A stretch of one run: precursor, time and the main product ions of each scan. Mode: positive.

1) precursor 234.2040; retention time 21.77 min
234.2037 : 1.000
195.0883 : 0.126
104.0710 : 0.056
148.0591 : 0.048
227.1590 : 0.040
203.2391 : 0.038
73.0289 : 0.033

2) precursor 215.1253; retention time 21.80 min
215.1251 : 1.000
80.9483 : 0.232
149.0188 : 0.144
174.1283 : 0.067
90.9774 : 0.059
107.9671 : 0.055
151.9381 : 0.044
212.1491 : 0.040
70.9013 : 0.039
66.0102 : 0.034

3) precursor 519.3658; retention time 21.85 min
519.3669 : 1.000
195.0992 : 0.491
89.0604 : 0.252
251.1257 : 0.214
325.2737 : 0.200
517.3745 : 0.099
378.8774 : 0.087
133.0853 : 0.086
344.9758 : 0.086
91.0580 : 0.076
217.9302 : 0.075
75.9373 : 0.071
143.0170 : 0.070
123.0140 : 0.067

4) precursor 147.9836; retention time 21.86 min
123.9644 : 1.000
108.0810 : 0.924
93.0577 : 0.164
64.9280 : 0.144
105.9539 : 0.089
109.0844 : 0.037
121.9662 : 0.031

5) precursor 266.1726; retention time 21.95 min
266.1725 : 1.000
256.0035 : 0.561
98.9845 : 0.460
90.9774 : 0.249
73.0291 : 0.098
241.9880 : 0.097
100.0763 : 0.078
81.0190 : 0.068

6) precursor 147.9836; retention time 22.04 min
123.9645 : 1.000
108.0811 : 0.765
93.0578 : 0.136
64.9280 : 0.136
105.9541 : 0.079
109.0844 : 0.036

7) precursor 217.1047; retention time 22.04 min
217.1047 : 1.000
215.1251 : 0.308
178.1591 : 0.205
80.9483 : 0.113
159.1167 : 0.074
149.0185 : 0.064
203.1429 : 0.057
90.9773 : 0.042
138.9599 : 0.039
177.0378 : 0.035
74.9212 : 0.030

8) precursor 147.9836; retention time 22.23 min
123.9645 : 1.000
108.0811 : 0.813
64.9280 : 0.151
93.0578 : 0.142
105.9540 : 0.095
109.0843 : 0.034

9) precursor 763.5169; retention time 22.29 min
101.0713 : 1.000
59.0612 : 0.363
60.0452 : 0.111
102.0747 : 0.038
89.0602 : 0.035
57.0706 : 0.031

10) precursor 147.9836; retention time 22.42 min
123.9644 : 1.000
108.0810 : 0.920
93.0577 : 0.168
64.9280 : 0.149
105.9540 : 0.088
109.0843 : 0.043
106.0654 : 0.031

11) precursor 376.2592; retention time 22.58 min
376.2591 : 1.000
293.1853 : 0.105
302.1845 : 0.065
89.0600 : 0.057
57.0706 : 0.042
271.1721 : 0.035
119.8555 : 0.029
53.0699 : 0.025

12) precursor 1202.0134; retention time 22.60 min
661.5374 : 1.000
662.5390 : 0.394
383.3154 : 0.378
563.4653 : 0.330
405.2964 : 0.237
551.5020 : 0.206
573.4864 : 0.125
564.4650 : 0.112
663.5439 : 0.077
552.5095 : 0.073
384.3193 : 0.067
239.2368 : 0.058
574.4822 : 0.049
406.3035 : 0.048
537.4882 : 0.040
659.5262 : 0.040
95.0863 : 0.039
83.0861 : 0.037
123.1170 : 0.031

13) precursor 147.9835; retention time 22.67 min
123.9644 : 1.000
108.0810 : 0.991
93.0577 : 0.176
64.9280 : 0.152
105.9540 : 0.089
109.0843 : 0.050
106.0654 : 0.039

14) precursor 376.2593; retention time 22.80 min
376.2587 : 1.000
302.1866 : 0.142
57.0707 : 0.090
293.1857 : 0.063
89.0601 : 0.059
294.1912 : 0.046
78.8828 : 0.040
175.0576 : 0.039
71.0864 : 0.038
104.1096 : 0.036
356.8673 : 0.036
83.9258 : 0.031

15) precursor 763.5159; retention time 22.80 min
101.0713 : 1.000
59.0613 : 0.375
60.0452 : 0.127
102.0749 : 0.055
95.0860 : 0.048
109.1017 : 0.045
71.0861 : 0.041
81.0706 : 0.040
89.0604 : 0.037

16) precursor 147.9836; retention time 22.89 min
123.9645 : 1.000
108.0811 : 0.899
93.0578 : 0.168
64.9280 : 0.154
105.9540 : 0.086
109.0844 : 0.045
106.0655 : 0.038
121.9664 : 0.030

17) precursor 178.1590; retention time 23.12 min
178.1589 : 1.000
136.0216 : 0.252
136.0758 : 0.187
88.0221 : 0.089
176.1445 : 0.055
108.9421 : 0.041

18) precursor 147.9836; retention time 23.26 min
123.9645 : 1.000
108.0811 : 0.970
93.0578 : 0.168
64.9280 : 0.148
105.9541 : 0.091
109.0844 : 0.043
106.0655 : 0.039
121.9664 : 0.032

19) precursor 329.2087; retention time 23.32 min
329.2082 : 1.000
71.0859 : 0.085
57.0707 : 0.063
95.0863 : 0.056
159.1181 : 0.055
307.9961 : 0.053
69.0706 : 0.052
226.0952 : 0.048
89.0599 : 0.047
71.9570 : 0.047
290.2115 : 0.046

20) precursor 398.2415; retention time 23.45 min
398.2398 : 1.000
311.2936 : 0.042
149.0230 : 0.034
95.0858 : 0.031
81.0703 : 0.025
93.0705 : 0.023
57.0706 : 0.020
89.0603 : 0.020
69.0704 : 0.020
73.0290 : 0.020
133.0856 : 0.018
156.0814 : 0.017
370.9905 : 0.017

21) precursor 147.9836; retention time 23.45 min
123.9645 : 1.000
108.0811 : 0.840
64.9280 : 0.147
93.0578 : 0.142
105.9541 : 0.086
109.0844 : 0.039
106.0655 : 0.033

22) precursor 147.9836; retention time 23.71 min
123.9645 : 1.000
108.0811 : 0.921
93.0578 : 0.155
64.9280 : 0.149
105.9540 : 0.087
109.0843 : 0.043
106.0655 : 0.034

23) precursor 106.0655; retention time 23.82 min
93.0577 : 1.000
106.0655 : 0.138

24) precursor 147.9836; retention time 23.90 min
108.0811 : 1.000
123.9645 : 0.996
93.0578 : 0.181
64.9280 : 0.150
105.9541 : 0.085
109.0845 : 0.048
106.0654 : 0.035

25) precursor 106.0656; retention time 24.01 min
93.0577 : 1.000
106.0655 : 0.123

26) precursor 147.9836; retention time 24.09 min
123.9645 : 1.000
108.0811 : 0.915
93.0578 : 0.162
64.9280 : 0.150
105.9540 : 0.093
109.0844 : 0.047
121.9663 : 0.032
106.0655 : 0.030

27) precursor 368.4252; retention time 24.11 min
368.4255 : 1.000
324.3259 : 0.044
311.2943 : 0.035
101.0602 : 0.024
109.1014 : 0.019
219.2202 : 0.018
81.0705 : 0.017
144.8954 : 0.016
111.9587 : 0.015
71.0863 : 0.015
85.0499 : 0.014
104.0731 : 0.014

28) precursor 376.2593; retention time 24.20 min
376.2592 : 1.000
293.1859 : 0.112
302.1868 : 0.080
57.0708 : 0.068
89.0598 : 0.051
96.0515 : 0.045
219.2253 : 0.042
138.0854 : 0.041
105.1377 : 0.039
66.9147 : 0.036
95.0876 : 0.035
73.0726 : 0.035

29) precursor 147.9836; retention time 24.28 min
123.9645 : 1.000
108.0811 : 0.892
93.0578 : 0.165
64.9280 : 0.159
105.9541 : 0.090
109.0843 : 0.044
106.0655 : 0.031

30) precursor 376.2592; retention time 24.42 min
376.2594 : 1.000
302.1884 : 0.118
293.1857 : 0.084
57.0708 : 0.062
89.0605 : 0.053
87.0446 : 0.041
152.0006 : 0.039

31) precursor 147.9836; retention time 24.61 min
108.0811 : 1.000
123.9645 : 0.966
93.0578 : 0.183
64.9280 : 0.138
105.9541 : 0.075
109.0844 : 0.046
106.0655 : 0.044

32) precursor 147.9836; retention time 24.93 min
123.9644 : 1.000
108.0810 : 0.942
93.0578 : 0.163
64.9280 : 0.149
105.9540 : 0.091
109.0843 : 0.045
121.9663 : 0.030

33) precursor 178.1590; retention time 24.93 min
178.1589 : 1.000
136.0757 : 0.211
136.0213 : 0.199
119.0493 : 0.092
88.0223 : 0.074
134.1564 : 0.040
162.1865 : 0.038
176.0346 : 0.036
80.0865 : 0.035
85.9526 : 0.034

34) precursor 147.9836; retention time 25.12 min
123.9645 : 1.000
108.0811 : 0.866
93.0578 : 0.151
64.9280 : 0.132
105.9540 : 0.083
109.0844 : 0.041
106.0654 : 0.032

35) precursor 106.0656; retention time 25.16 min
93.0578 : 1.000
106.0655 : 0.123

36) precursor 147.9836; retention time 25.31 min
123.9645 : 1.000
108.0811 : 0.745
64.9280 : 0.154
93.0578 : 0.129
105.9540 : 0.082
109.0844 : 0.035

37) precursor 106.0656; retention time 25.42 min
93.0578 : 1.000
106.0655 : 0.144

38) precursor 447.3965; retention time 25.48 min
82.9898 : 1.000
71.0862 : 0.617
57.0708 : 0.495
85.1019 : 0.394
74.0970 : 0.116
359.0308 : 0.068
244.0484 : 0.054
91.0580 : 0.054
101.8750 : 0.051
97.0252 : 0.049
59.9515 : 0.045

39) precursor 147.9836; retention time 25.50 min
108.0811 : 1.000
123.9645 : 0.971
93.0578 : 0.169
64.9280 : 0.139
105.9541 : 0.091
106.0656 : 0.039
109.0843 : 0.036

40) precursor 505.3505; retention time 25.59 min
505.3494 : 1.000
195.0991 : 0.267
313.2735 : 0.091
251.1261 : 0.081
109.1017 : 0.071
229.1448 : 0.063
391.1923 : 0.043
282.7600 : 0.040
278.6973 : 0.038
59.0612 : 0.034

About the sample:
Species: Streptomyces nojiriensis
MS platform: Q Exactive HF
Study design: Test upload of LC-MS data from Streptomyces nojiriensis, strain JCM3382, with three runs that appear to be replicates.
Run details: strain: JCM3382
Study: Test upload 20210730 test Data set
